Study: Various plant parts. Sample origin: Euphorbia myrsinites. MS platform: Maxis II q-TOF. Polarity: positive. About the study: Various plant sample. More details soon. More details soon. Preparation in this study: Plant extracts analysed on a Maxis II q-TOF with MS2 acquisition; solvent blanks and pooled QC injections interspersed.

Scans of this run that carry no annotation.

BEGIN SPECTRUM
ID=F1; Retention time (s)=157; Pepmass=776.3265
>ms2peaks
241.139 [4]
255.163 [4]
262.070 [100]
263.075 [7]
776.322 [86]
END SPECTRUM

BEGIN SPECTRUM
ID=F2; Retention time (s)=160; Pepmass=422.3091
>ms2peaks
217.194 [5]
235.202 [10]
236.212 [4]
253.217 [9]
277.207 [4]
295.224 [18]
369.262 [100]
370.266 [15]
387.269 [27]
388.275 [6]
END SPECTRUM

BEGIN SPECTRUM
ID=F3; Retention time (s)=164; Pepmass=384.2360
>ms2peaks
83.050 [43]
93.067 [38]
97.063 [44]
109.100 [48]
121.100 [73]
123.115 [50]
135.117 [45]
137.096 [36]
139.112 [54]
147.079 [37]
147.117 [73]
149.096 [75]
151.117 [62]
161.095 [51]
163.067 [43]
163.112 [41]
165.092 [58]
181.101 [43]
183.100 [49]
349.197 [100]
367.215 [70]
384.242 [93]
END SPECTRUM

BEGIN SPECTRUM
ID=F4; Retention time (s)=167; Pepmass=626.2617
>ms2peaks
107.049 [6]
175.108 [4]
211.110 [8]
221.131 [5]
247.148 [6]
251.141 [8]
263.144 [32]
265.159 [21]
275.141 [15]
281.148 [11]
293.152 [100]
294.155 [16]
311.164 [22]
385.148 [13]
387.179 [13]
415.159 [36]
416.159 [8]
433.169 [7]
475.172 [17]
489.190 [7]
535.249 [7]
549.213 [15]
END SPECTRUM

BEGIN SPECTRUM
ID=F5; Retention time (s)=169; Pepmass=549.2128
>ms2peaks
107.050 [9]
109.102 [12]
123.010 [14]
131.082 [12]
179.099 [9]
217.087 [13]
221.135 [21]
223.110 [10]
223.147 [13]
233.156 [9]
251.142 [11]
263.142 [60]
263.171 [9]
264.140 [19]
265.158 [19]
273.183 [9]
275.143 [14]
281.150 [16]
293.151 [100]
311.159 [43]
415.152 [14]
475.173 [13]
END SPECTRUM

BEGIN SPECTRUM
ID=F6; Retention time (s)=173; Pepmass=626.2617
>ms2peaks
123.010 [6]
211.110 [6]
221.132 [5]
235.148 [5]
247.148 [6]
249.128 [4]
251.144 [7]
263.141 [43]
264.145 [5]
265.156 [20]
275.141 [15]
281.152 [8]
293.152 [100]
294.158 [9]
311.161 [26]
385.145 [12]
415.154 [39]
416.157 [6]
433.167 [9]
475.174 [28]
489.192 [5]
549.211 [17]
END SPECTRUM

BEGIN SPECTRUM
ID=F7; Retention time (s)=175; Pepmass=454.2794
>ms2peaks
81.069 [23]
91.055 [19]
93.068 [22]
97.061 [15]
99.080 [10]
107.086 [30]
109.069 [18]
109.099 [17]
131.086 [20]
141.092 [16]
145.103 [11]
157.100 [13]
159.122 [14]
161.093 [26]
169.102 [11]
173.100 [15]
173.133 [14]
183.110 [13]
213.128 [14]
403.247 [10]
437.331 [12]
454.280 [100]
END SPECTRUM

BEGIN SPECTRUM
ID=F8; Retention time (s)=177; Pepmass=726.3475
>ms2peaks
196.059 [100]
197.065 [7]
726.349 [62]
END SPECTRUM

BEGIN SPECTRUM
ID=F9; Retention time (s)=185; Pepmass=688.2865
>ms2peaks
107.086 [11]
124.039 [100]
133.064 [16]
163.072 [7]
175.077 [10]
191.070 [12]
207.060 [13]
209.090 [10]
213.084 [7]
249.069 [7]
250.095 [7]
253.125 [8]
267.104 [14]
269.115 [9]
286.119 [8]
313.145 [10]
322.121 [7]
325.105 [8]
326.118 [10]
466.191 [7]
537.205 [7]
688.284 [7]
END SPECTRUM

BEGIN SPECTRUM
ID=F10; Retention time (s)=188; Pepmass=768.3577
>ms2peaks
106.067 [4]
124.037 [14]
150.055 [58]
184.142 [3]
227.126 [5]
254.101 [100]
255.126 [3]
399.230 [3]
664.307 [4]
768.366 [92]
END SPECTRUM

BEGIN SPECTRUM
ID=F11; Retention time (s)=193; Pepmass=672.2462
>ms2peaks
95.052 [13]
105.001 [11]
124.038 [25]
131.088 [9]
221.131 [15]
233.131 [9]
235.144 [10]
249.123 [9]
251.137 [12]
263.141 [46]
265.156 [24]
275.138 [10]
293.152 [100]
294.158 [10]
311.161 [24]
385.152 [11]
415.157 [22]
433.165 [12]
475.171 [9]
612.228 [20]
630.224 [9]
672.242 [37]
END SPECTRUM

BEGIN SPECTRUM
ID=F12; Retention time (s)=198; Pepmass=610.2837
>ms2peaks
195.119 [12]
207.112 [17]
209.094 [13]
219.114 [12]
221.133 [20]
223.113 [14]
235.111 [21]
237.128 [20]
249.124 [16]
253.120 [18]
265.123 [13]
267.140 [13]
277.119 [18]
295.130 [33]
295.163 [11]
297.145 [29]
325.142 [100]
325.184 [13]
326.147 [27]
385.162 [40]
413.197 [16]
473.210 [12]
END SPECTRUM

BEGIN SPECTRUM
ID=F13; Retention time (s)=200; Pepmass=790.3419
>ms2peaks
119.085 [4]
255.157 [5]
262.071 [99]
262.117 [6]
263.076 [6]
285.166 [3]
315.197 [5]
423.281 [5]
790.344 [100]
END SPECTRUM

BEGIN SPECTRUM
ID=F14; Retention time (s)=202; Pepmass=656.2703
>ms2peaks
124.039 [100]
205.092 [9]
233.131 [8]
235.110 [9]
237.125 [11]
247.109 [8]
249.125 [8]
261.128 [10]
265.122 [10]
267.135 [17]
277.122 [11]
278.128 [9]
279.136 [11]
283.131 [8]
295.133 [30]
297.148 [20]
325.143 [69]
399.178 [17]
448.174 [14]
522.212 [9]
596.249 [12]
656.266 [24]
END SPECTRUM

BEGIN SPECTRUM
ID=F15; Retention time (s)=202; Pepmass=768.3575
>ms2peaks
95.047 [3]
124.038 [8]
150.056 [27]
208.098 [6]
238.072 [3]
254.101 [79]
255.102 [4]
664.312 [3]
768.358 [100]
END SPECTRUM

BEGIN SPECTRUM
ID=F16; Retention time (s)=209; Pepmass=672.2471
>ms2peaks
123.010 [20]
124.040 [18]
157.103 [13]
165.089 [14]
223.147 [15]
229.137 [9]
263.142 [54]
265.157 [24]
275.143 [23]
283.169 [16]
293.153 [100]
297.114 [9]
311.162 [41]
359.147 [16]
385.154 [12]
415.156 [25]
415.202 [12]
433.167 [13]
475.179 [42]
507.209 [9]
654.231 [10]
672.254 [59]
END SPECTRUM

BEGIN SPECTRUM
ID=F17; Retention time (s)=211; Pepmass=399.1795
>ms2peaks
121.101 [38]
145.099 [62]
147.082 [70]
147.118 [56]
163.073 [36]
163.109 [56]
173.094 [43]
177.089 [39]
193.097 [46]
193.126 [46]
194.114 [55]
199.115 [42]
205.095 [36]
207.110 [68]
211.137 [37]
215.124 [51]
219.115 [37]
235.122 [35]
237.119 [43]
297.154 [48]
325.143 [100]
326.144 [60]
END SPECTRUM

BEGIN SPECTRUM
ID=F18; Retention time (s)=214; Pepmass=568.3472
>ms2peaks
81.071 [52]
95.085 [69]
109.103 [75]
117.066 [44]
119.083 [44]
121.063 [69]
121.099 [42]
125.058 [49]
125.095 [48]
131.084 [79]
133.103 [48]
135.080 [47]
147.118 [44]
149.093 [46]
163.110 [57]
183.121 [43]
187.112 [45]
197.117 [100]
303.194 [54]
431.210 [47]
499.309 [54]
533.309 [66]
END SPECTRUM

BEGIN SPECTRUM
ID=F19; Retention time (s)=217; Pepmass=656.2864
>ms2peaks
79.056 [5]
107.051 [7]
124.039 [23]
147.081 [10]
159.079 [22]
175.075 [100]
176.080 [7]
181.102 [7]
189.086 [7]
197.097 [5]
205.086 [5]
206.093 [6]
209.102 [6]
221.094 [5]
223.103 [6]
227.103 [7]
239.102 [7]
251.107 [6]
265.122 [6]
293.114 [5]
294.115 [6]
325.143 [8]
END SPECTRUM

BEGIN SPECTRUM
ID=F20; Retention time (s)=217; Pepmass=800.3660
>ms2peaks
103.054 [4]
124.037 [5]
131.048 [46]
132.055 [3]
163.075 [100]
235.143 [3]
263.145 [5]
265.156 [5]
293.152 [15]
311.159 [5]
367.183 [5]
381.208 [5]
416.181 [11]
490.209 [3]
578.297 [3]
638.295 [34]
639.302 [7]
END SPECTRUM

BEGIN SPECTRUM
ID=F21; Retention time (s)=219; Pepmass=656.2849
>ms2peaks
106.027 [5]
124.037 [52]
125.056 [6]
159.077 [24]
175.074 [100]
176.076 [7]
189.087 [8]
205.086 [5]
211.110 [8]
221.086 [8]
237.121 [5]
251.106 [7]
251.134 [6]
253.121 [6]
265.116 [9]
279.136 [11]
309.146 [9]
310.151 [10]
311.159 [7]
417.139 [7]
579.233 [6]
596.231 [8]
END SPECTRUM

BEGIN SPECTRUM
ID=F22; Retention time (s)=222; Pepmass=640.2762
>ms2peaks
124.039 [22]
131.087 [10]
235.149 [10]
239.140 [14]
249.129 [11]
251.143 [21]
263.143 [56]
265.158 [22]
275.143 [19]
281.157 [13]
293.153 [100]
294.155 [15]
309.148 [17]
311.165 [29]
327.159 [12]
387.178 [44]
415.155 [37]
433.170 [10]
475.174 [17]
535.247 [28]
536.251 [10]
563.229 [13]
END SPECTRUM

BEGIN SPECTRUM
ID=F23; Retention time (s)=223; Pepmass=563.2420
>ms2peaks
181.106 [14]
195.118 [21]
207.115 [22]
211.111 [16]
223.109 [56]
235.104 [27]
235.149 [14]
251.142 [16]
253.123 [58]
263.142 [70]
265.155 [31]
267.136 [15]
275.138 [14]
281.147 [15]
293.152 [100]
297.149 [21]
311.160 [37]
313.142 [26]
313.179 [18]
323.150 [14]
327.158 [18]
475.184 [15]
END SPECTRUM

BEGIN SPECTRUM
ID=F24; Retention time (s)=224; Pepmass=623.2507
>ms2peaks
131.084 [9]
195.116 [8]
223.108 [7]
223.149 [10]
235.147 [14]
247.144 [12]
251.143 [15]
253.123 [8]
263.142 [44]
265.160 [28]
275.140 [27]
281.153 [12]
293.154 [100]
294.156 [13]
309.151 [8]
311.161 [39]
325.149 [8]
327.159 [7]
385.147 [11]
387.174 [14]
415.155 [16]
475.179 [24]
END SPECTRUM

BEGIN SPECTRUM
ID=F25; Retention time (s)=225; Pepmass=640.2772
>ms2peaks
123.013 [6]
211.112 [7]
221.131 [7]
223.148 [8]
247.149 [6]
249.125 [6]
251.143 [11]
263.142 [39]
265.159 [25]
275.143 [16]
281.153 [10]
293.154 [100]
294.157 [11]
311.164 [31]
381.206 [7]
385.144 [10]
387.176 [11]
415.158 [44]
416.159 [6]
433.164 [10]
475.181 [23]
563.228 [17]
END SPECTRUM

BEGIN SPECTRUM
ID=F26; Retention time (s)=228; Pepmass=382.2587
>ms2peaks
95.091 [7]
125.132 [10]
137.134 [6]
149.056 [6]
163.071 [6]
177.053 [42]
185.093 [6]
209.081 [100]
223.095 [16]
233.129 [6]
273.184 [16]
287.196 [40]
297.184 [11]
315.194 [54]
319.223 [6]
329.193 [5]
347.185 [8]
347.217 [85]
348.223 [13]
364.215 [17]
365.204 [8]
365.234 [10]
END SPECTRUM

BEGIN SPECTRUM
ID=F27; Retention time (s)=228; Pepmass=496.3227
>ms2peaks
93.068 [38]
107.085 [50]
117.074 [51]
119.080 [44]
121.104 [68]
125.096 [43]
133.101 [100]
145.102 [78]
147.115 [59]
149.097 [45]
151.113 [58]
163.110 [75]
167.106 [68]
183.118 [54]
191.145 [49]
195.111 [63]
201.130 [49]
267.177 [50]
283.180 [50]
445.291 [39]
479.266 [93]
496.318 [68]
END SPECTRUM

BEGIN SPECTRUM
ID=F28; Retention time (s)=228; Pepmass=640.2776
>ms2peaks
123.010 [7]
211.111 [5]
221.131 [7]
223.147 [6]
235.148 [5]
247.147 [7]
251.142 [10]
263.142 [45]
264.145 [6]
265.157 [19]
275.141 [14]
281.150 [6]
293.152 [100]
294.155 [10]
311.163 [29]
381.203 [6]
385.148 [12]
415.156 [44]
416.160 [6]
433.167 [9]
475.177 [27]
563.227 [15]
END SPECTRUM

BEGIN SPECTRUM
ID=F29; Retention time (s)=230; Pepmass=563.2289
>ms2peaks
105.000 [9]
123.013 [9]
131.084 [8]
173.096 [10]
211.110 [6]
221.135 [7]
223.149 [11]
235.148 [7]
247.146 [7]
251.141 [15]
263.142 [64]
265.156 [30]
275.144 [18]
281.153 [10]
283.165 [9]
293.154 [100]
294.156 [9]
311.164 [30]
385.145 [10]
415.159 [16]
433.168 [6]
475.175 [12]
END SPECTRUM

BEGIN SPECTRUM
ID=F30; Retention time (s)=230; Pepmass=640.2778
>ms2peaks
123.010 [11]
131.085 [5]
173.094 [8]
211.111 [6]
221.130 [7]
223.147 [8]
247.149 [7]
251.142 [9]
263.141 [46]
265.157 [21]
275.142 [16]
281.150 [7]
293.153 [100]
294.155 [12]
311.164 [34]
381.205 [5]
385.145 [13]
415.156 [41]
416.161 [5]
433.168 [9]
475.178 [30]
563.227 [15]
END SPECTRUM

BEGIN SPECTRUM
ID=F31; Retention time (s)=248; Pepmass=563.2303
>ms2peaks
173.096 [13]
195.116 [10]
197.095 [10]
222.138 [8]
223.116 [7]
223.149 [17]
225.126 [10]
237.162 [21]
241.156 [15]
247.152 [8]
251.142 [8]
265.158 [100]
266.157 [9]
275.137 [8]
283.169 [48]
293.152 [80]
294.156 [7]
311.161 [23]
313.178 [7]
325.186 [7]
353.207 [12]
441.227 [9]
END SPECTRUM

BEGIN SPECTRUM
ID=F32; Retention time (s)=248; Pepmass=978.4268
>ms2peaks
137.059 [86]
138.064 [4]
161.060 [20]
175.075 [31]
176.078 [3]
187.075 [11]
199.074 [7]
217.086 [7]
251.104 [4]
279.105 [9]
311.127 [100]
312.132 [14]
323.127 [28]
324.127 [4]
341.138 [55]
342.139 [10]
END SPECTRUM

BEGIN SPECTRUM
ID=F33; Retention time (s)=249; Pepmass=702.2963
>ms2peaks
124.038 [75]
133.064 [28]
165.056 [26]
175.074 [40]
191.068 [56]
207.066 [84]
233.080 [100]
234.083 [27]
239.103 [26]
249.078 [47]
253.084 [20]
255.102 [51]
271.096 [24]
281.118 [30]
283.091 [22]
297.105 [35]
309.109 [31]
325.103 [21]
327.120 [24]
449.152 [56]
473.185 [20]
537.189 [80]
END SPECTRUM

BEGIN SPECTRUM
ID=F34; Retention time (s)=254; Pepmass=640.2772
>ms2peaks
124.039 [70]
181.099 [16]
195.118 [24]
211.113 [23]
219.118 [15]
221.131 [16]
223.109 [61]
225.130 [19]
233.132 [15]
235.113 [29]
251.140 [24]
253.121 [52]
263.145 [33]
265.162 [30]
279.141 [40]
281.154 [27]
283.169 [31]
293.153 [100]
309.141 [16]
311.166 [37]
327.151 [18]
341.172 [18]
END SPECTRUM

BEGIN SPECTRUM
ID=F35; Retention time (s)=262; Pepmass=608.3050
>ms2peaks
161.083 [10]
173.095 [14]
221.129 [11]
223.105 [8]
223.146 [9]
235.150 [12]
247.143 [10]
249.125 [9]
251.141 [12]
263.141 [48]
265.158 [38]
275.141 [10]
281.153 [18]
283.167 [10]
293.151 [100]
294.153 [16]
311.165 [33]
367.187 [13]
397.197 [28]
457.222 [17]
471.238 [7]
531.254 [14]
END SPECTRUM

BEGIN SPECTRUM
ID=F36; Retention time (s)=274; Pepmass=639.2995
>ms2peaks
133.062 [31]
181.101 [60]
195.117 [50]
209.096 [24]
211.111 [91]
223.114 [67]
225.124 [25]
227.108 [29]
235.111 [37]
239.107 [35]
241.125 [23]
251.110 [25]
253.123 [100]
269.117 [56]
271.129 [44]
281.151 [36]
309.148 [100]
313.145 [29]
315.161 [25]
343.155 [69]
397.196 [33]
431.207 [47]
END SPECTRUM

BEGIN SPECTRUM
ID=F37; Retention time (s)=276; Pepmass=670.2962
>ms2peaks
124.038 [26]
125.058 [6]
159.077 [16]
175.075 [100]
176.077 [7]
206.088 [8]
221.093 [6]
223.105 [10]
233.087 [7]
239.109 [5]
251.106 [6]
253.120 [6]
263.148 [8]
265.162 [7]
281.152 [5]
293.152 [20]
295.133 [5]
297.146 [7]
311.170 [6]
325.144 [6]
417.155 [5]
670.288 [19]
END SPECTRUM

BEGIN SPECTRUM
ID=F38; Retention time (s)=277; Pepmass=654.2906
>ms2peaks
124.038 [100]
173.095 [26]
175.074 [46]
221.134 [25]
223.147 [21]
233.134 [17]
235.147 [48]
249.128 [22]
251.141 [46]
263.141 [89]
265.157 [61]
279.133 [32]
281.155 [43]
293.153 [98]
308.133 [22]
309.148 [44]
311.164 [57]
367.195 [18]
397.204 [49]
416.188 [17]
594.263 [27]
654.289 [57]
END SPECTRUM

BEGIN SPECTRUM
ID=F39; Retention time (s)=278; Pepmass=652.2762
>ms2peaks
124.038 [52]
217.101 [19]
219.116 [10]
235.111 [17]
237.126 [11]
249.126 [23]
251.142 [12]
259.112 [13]
261.128 [13]
265.125 [12]
277.120 [81]
278.125 [12]
279.140 [40]
289.122 [15]
293.155 [10]
295.134 [16]
307.132 [100]
308.134 [12]
325.142 [24]
430.165 [35]
592.251 [26]
652.276 [18]
END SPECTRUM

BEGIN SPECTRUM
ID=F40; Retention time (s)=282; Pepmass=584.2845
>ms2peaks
107.082 [13]
124.040 [100]
171.112 [5]
173.095 [7]
175.110 [9]
189.124 [7]
195.116 [7]
197.130 [7]
209.130 [8]
225.128 [6]
225.159 [9]
237.161 [10]
255.139 [10]
265.156 [10]
267.173 [16]
271.126 [7]
277.165 [9]
285.181 [23]
295.166 [22]
313.178 [31]
461.248 [20]
584.285 [10]
END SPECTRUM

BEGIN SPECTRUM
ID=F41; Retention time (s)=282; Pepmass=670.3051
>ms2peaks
107.046 [4]
124.038 [18]
159.080 [19]
175.074 [100]
176.078 [7]
206.094 [3]
209.094 [3]
223.097 [4]
251.103 [5]
251.144 [4]
263.142 [3]
265.118 [3]
293.153 [8]
311.162 [5]
417.151 [5]
434.192 [5]
593.255 [7]
END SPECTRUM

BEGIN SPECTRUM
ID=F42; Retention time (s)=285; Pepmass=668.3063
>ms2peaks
124.038 [100]
195.120 [5]
219.112 [6]
221.131 [9]
233.131 [9]
249.125 [7]
251.141 [11]
253.120 [7]
261.128 [7]
263.142 [16]
267.137 [6]
279.138 [10]
281.155 [20]
291.136 [15]
293.153 [8]
309.147 [63]
310.150 [4]
397.198 [22]
432.175 [7]
520.232 [9]
608.284 [5]
668.307 [11]
END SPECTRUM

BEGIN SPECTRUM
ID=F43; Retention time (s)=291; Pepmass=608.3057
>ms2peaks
124.039 [16]
173.095 [18]
195.119 [12]
221.131 [20]
223.112 [12]
223.150 [21]
235.145 [22]
247.146 [21]
251.142 [27]
263.142 [81]
265.156 [40]
275.139 [15]
281.150 [16]
283.170 [29]
293.153 [100]
294.157 [24]
311.164 [41]
353.173 [13]
367.190 [14]
397.197 [13]
427.208 [11]
531.258 [17]
END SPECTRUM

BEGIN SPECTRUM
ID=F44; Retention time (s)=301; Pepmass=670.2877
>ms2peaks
124.037 [93]
154.054 [20]
173.094 [18]
175.074 [44]
175.112 [19]
223.148 [15]
231.134 [16]
233.141 [16]
235.152 [34]
251.137 [18]
263.140 [68]
264.144 [16]
265.156 [33]
281.151 [21]
283.167 [18]
293.152 [100]
294.156 [34]
311.161 [33]
413.198 [33]
416.181 [20]
550.242 [19]
610.258 [21]
END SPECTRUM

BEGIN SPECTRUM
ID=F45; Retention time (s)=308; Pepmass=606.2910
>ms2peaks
187.077 [10]
217.102 [11]
235.112 [11]
237.125 [12]
249.130 [23]
261.128 [15]
263.142 [10]
265.120 [12]
277.122 [97]
278.128 [10]
279.139 [28]
293.152 [22]
295.130 [18]
307.132 [100]
308.140 [12]
325.143 [40]
365.175 [11]
367.153 [18]
381.167 [14]
395.185 [29]
441.191 [10]
455.206 [11]
END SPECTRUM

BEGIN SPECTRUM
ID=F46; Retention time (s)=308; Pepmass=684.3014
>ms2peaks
124.039 [100]
205.089 [12]
207.116 [10]
233.132 [13]
237.125 [13]
249.127 [14]
261.127 [11]
265.123 [15]
267.136 [18]
277.122 [19]
278.128 [12]
279.136 [11]
295.134 [40]
297.147 [32]
325.143 [97]
326.148 [14]
413.195 [31]
448.174 [21]
536.226 [12]
554.235 [10]
624.280 [19]
684.299 [43]
END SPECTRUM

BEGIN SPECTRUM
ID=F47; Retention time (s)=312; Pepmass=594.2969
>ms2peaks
133.066 [16]
147.079 [10]
173.096 [11]
175.109 [37]
181.099 [13]
211.110 [19]
223.107 [10]
223.143 [13]
225.124 [20]
235.108 [9]
253.121 [100]
254.126 [30]
255.174 [17]
265.153 [23]
281.152 [11]
283.169 [39]
284.175 [22]
293.155 [30]
311.159 [20]
351.156 [10]
358.217 [10]
455.249 [10]
END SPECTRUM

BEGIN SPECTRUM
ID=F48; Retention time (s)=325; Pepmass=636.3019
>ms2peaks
221.129 [7]
231.102 [14]
233.131 [13]
245.131 [11]
249.124 [12]
261.126 [40]
263.140 [26]
273.123 [8]
279.136 [9]
291.136 [42]
309.146 [22]
321.146 [35]
323.160 [17]
335.164 [14]
339.154 [7]
351.158 [100]
352.160 [13]
365.180 [7]
369.169 [14]
411.179 [8]
425.194 [45]
485.213 [10]
END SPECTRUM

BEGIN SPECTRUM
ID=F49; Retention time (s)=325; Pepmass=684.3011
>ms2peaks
106.028 [17]
124.038 [100]
125.057 [12]
173.097 [6]
189.089 [28]
197.095 [5]
201.093 [5]
209.130 [8]
235.113 [10]
237.127 [11]
249.127 [6]
251.138 [6]
253.120 [6]
259.129 [13]
265.119 [12]
279.134 [19]
283.119 [6]
294.110 [8]
295.128 [11]
297.149 [12]
307.125 [14]
325.137 [10]
END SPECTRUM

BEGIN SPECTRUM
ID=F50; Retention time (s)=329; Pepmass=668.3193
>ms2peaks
124.037 [63]
207.114 [24]
233.132 [34]
237.124 [37]
249.125 [39]
263.140 [37]
267.136 [30]
277.157 [34]
279.136 [50]
281.155 [30]
293.153 [33]
295.168 [22]
297.147 [50]
309.151 [69]
325.142 [100]
327.160 [45]
339.162 [38]
367.186 [21]
369.164 [33]
397.200 [47]
413.189 [35]
457.217 [21]
END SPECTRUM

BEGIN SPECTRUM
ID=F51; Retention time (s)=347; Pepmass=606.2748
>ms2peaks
105.032 [100]
159.082 [31]
173.095 [29]
175.073 [22]
175.112 [23]
187.073 [23]
195.114 [21]
211.110 [22]
221.126 [26]
223.109 [34]
235.146 [32]
247.145 [20]
251.141 [19]
263.140 [58]
265.159 [39]
267.136 [24]
279.136 [23]
281.151 [25]
283.167 [36]
293.151 [63]
311.163 [72]
327.156 [25]
END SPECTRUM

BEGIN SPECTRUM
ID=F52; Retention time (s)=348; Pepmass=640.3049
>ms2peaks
197.095 [74]
199.109 [22]
211.110 [26]
227.104 [63]
239.105 [85]
255.101 [53]
257.117 [47]
267.101 [36]
269.118 [22]
279.137 [32]
285.110 [27]
297.146 [39]
299.128 [42]
309.148 [32]
327.120 [29]
327.153 [44]
345.129 [29]
359.146 [32]
369.165 [33]
387.146 [92]
475.195 [100]
535.216 [83]
END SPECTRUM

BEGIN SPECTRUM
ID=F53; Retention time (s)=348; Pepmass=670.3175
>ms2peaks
124.038 [100]
133.065 [15]
133.100 [25]
175.110 [16]
195.114 [25]
225.129 [13]
237.158 [29]
239.102 [13]
253.120 [21]
253.157 [18]
265.155 [23]
267.172 [37]
277.156 [16]
293.151 [15]
295.165 [83]
296.172 [17]
313.179 [16]
418.198 [46]
436.205 [13]
566.270 [41]
582.264 [16]
670.317 [25]
END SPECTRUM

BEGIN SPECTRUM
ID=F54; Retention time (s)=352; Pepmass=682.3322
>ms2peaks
136.037 [19]
154.047 [56]
156.028 [20]
177.048 [40]
184.073 [23]
185.093 [21]
199.143 [19]
233.132 [18]
251.144 [20]
252.139 [20]
253.123 [32]
263.145 [53]
265.156 [55]
293.123 [19]
293.151 [100]
293.177 [46]
311.157 [32]
323.150 [20]
369.167 [41]
501.258 [20]
552.263 [24]
622.288 [27]
END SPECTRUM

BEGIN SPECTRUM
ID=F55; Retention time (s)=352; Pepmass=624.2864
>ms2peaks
124.039 [44]
173.095 [9]
221.132 [12]
223.147 [12]
235.147 [26]
247.148 [12]
251.142 [17]
263.142 [56]
264.145 [7]
265.158 [39]
275.141 [12]
281.153 [10]
283.168 [9]
293.154 [100]
294.156 [11]
311.163 [21]
367.190 [27]
416.185 [26]
434.194 [8]
490.221 [7]
564.258 [9]
624.280 [21]
END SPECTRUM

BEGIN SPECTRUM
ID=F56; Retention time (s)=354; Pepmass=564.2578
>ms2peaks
105.035 [33]
173.093 [44]
175.107 [33]
191.105 [31]
195.117 [40]
201.088 [46]
223.147 [50]
225.125 [30]
227.188 [30]
235.147 [36]
239.107 [39]
247.141 [40]
263.145 [31]
265.159 [54]
293.154 [100]
295.162 [59]
296.170 [30]
311.170 [78]
329.167 [34]
367.193 [34]
416.191 [37]
477.248 [33]
END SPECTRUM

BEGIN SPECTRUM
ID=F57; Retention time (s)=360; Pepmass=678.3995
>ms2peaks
137.132 [11]
149.131 [4]
181.048 [4]
193.050 [4]
207.066 [4]
231.099 [4]
235.098 [4]
249.111 [8]
257.117 [3]
285.183 [4]
295.168 [5]
313.179 [18]
330.203 [3]
331.189 [100]
332.192 [12]
348.215 [26]
349.203 [5]
END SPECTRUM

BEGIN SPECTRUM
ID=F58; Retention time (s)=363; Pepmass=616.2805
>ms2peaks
201.094 [4]
235.149 [4]
333.144 [9]
495.236 [67]
496.239 [33]
497.240 [5]
521.247 [4]
555.254 [100]
555.326 [5]
556.257 [82]
557.264 [9]
616.279 [43]
END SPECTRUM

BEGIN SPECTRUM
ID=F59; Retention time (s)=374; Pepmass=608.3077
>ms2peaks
175.112 [31]
195.119 [21]
211.110 [26]
225.124 [28]
249.124 [21]
253.122 [100]
254.125 [45]
261.128 [44]
263.140 [21]
265.156 [22]
279.138 [22]
281.154 [25]
283.167 [40]
291.138 [29]
293.153 [29]
309.147 [45]
311.164 [30]
321.148 [29]
327.160 [29]
341.173 [22]
351.158 [53]
369.167 [50]
END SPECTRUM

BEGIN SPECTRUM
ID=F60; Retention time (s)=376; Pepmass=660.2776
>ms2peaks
106.028 [12]
124.039 [79]
135.080 [12]
159.079 [10]
161.096 [18]
173.095 [13]
175.110 [42]
181.098 [9]
193.101 [9]
203.105 [11]
233.127 [10]
235.148 [32]
249.158 [9]
253.158 [17]
265.156 [10]
277.161 [27]
295.168 [44]
313.180 [11]
418.200 [15]
436.214 [13]
478.220 [17]
660.285 [100]
END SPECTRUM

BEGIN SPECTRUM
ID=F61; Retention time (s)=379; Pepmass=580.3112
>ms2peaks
173.096 [100]
175.111 [17]
223.147 [15]
235.147 [23]
247.148 [39]
249.161 [21]
253.154 [16]
265.156 [51]
266.165 [21]
267.173 [16]
277.156 [80]
293.152 [40]
294.156 [50]
295.167 [63]
296.171 [17]
297.182 [26]
298.187 [21]
307.171 [18]
337.179 [33]
351.197 [16]
354.179 [17]
355.188 [18]
END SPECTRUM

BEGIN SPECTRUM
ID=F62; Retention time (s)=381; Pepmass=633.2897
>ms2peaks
219.116 [9]
221.130 [16]
231.101 [15]
233.132 [20]
245.130 [10]
247.147 [9]
249.127 [18]
261.126 [68]
263.144 [33]
273.126 [15]
279.135 [14]
291.137 [56]
293.151 [9]
309.148 [25]
321.149 [49]
323.162 [16]
349.177 [12]
351.159 [100]
352.163 [9]
369.168 [13]
425.196 [10]
439.214 [23]
END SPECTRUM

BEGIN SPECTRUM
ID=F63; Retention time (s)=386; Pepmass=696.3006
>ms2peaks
124.038 [48]
173.096 [7]
223.149 [11]
235.148 [15]
247.145 [9]
251.140 [16]
263.142 [39]
264.150 [6]
265.157 [24]
275.140 [9]
283.172 [7]
293.152 [82]
294.150 [6]
311.164 [20]
379.188 [6]
409.204 [7]
416.182 [14]
439.205 [6]
439.215 [7]
499.234 [7]
636.281 [17]
696.300 [100]
END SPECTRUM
